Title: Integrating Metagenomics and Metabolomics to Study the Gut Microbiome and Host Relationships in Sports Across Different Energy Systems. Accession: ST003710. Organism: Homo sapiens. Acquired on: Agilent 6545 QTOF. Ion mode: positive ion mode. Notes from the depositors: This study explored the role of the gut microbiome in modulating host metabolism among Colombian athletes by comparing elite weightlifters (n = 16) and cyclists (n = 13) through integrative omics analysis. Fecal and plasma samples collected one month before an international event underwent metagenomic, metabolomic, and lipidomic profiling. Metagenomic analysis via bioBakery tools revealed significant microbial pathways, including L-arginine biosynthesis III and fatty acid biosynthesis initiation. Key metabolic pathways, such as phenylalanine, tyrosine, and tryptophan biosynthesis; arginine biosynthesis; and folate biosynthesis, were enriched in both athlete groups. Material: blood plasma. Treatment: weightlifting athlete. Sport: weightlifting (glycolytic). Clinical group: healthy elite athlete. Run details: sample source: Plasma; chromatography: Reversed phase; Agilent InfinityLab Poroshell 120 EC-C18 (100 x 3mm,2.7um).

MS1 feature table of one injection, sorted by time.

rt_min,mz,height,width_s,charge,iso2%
12.62,84.938,1.8e3,6,-,-
12.62,150.050,1.7e3,4,-,-
12.62,132.102,1.3e3,51,-,-
12.62,691.536,1.2e3,8,-,-
12.64,792.591,8.5e3,5,1,-
12.64,772.588,7.6e3,5,1,28
12.64,757.622,6.8e3,5,-,-
12.64,306.092,5.8e3,5,-,-
12.64,191.144,4.5e3,6,-,-
12.64,291.069,4.4e3,4,-,-
12.64,772.615,4.0e3,6,-,-
12.64,687.545,3.9e3,5,1,-
12.64,734.571,3.4e3,5,-,-
12.64,719.575,3.3e3,6,-,-
12.64,818.607,3.3e3,5,1,-
12.64,717.591,3.2e3,5,-,-
12.64,809.649,3.2e3,5,-,-
12.64,701.559,3.1e3,5,1,-
12.64,496.376,2.9e3,6,1,-
12.64,161.096,2.5e3,5,-,-
12.64,797.588,2.4e3,8,1,-
12.64,706.539,2.1e3,7,-,-
12.64,165.091,2.1e3,6,-,-
12.64,820.620,1.9e3,12,-,-
12.64,520.340,1.8e3,6,1,-
12.64,773.630,1.4e3,5,-,-
12.64,125.000,1.4e3,17,-,-
12.64,781.611,1.2e3,14,-,-
12.66,395.277,3.0e3,4,-,-
12.66,746.568,2.2e3,12,-,-
12.66,209.153,1.8e3,11,-,-
12.66,177.112,1.6e3,26,-,-
12.66,568.388,1.6e3,7,-,-
12.66,281.247,1.5e3,25,-,-
12.66,150.112,1.2e3,33,-,-
12.67,355.285,3.3e3,4,-,-
12.67,346.009,1.9e3,24,-,-
12.67,657.480,1.6e3,6,-,-
12.67,315.195,1.5e3,7,-,-
12.67,121.081,1.3e3,33,-,-
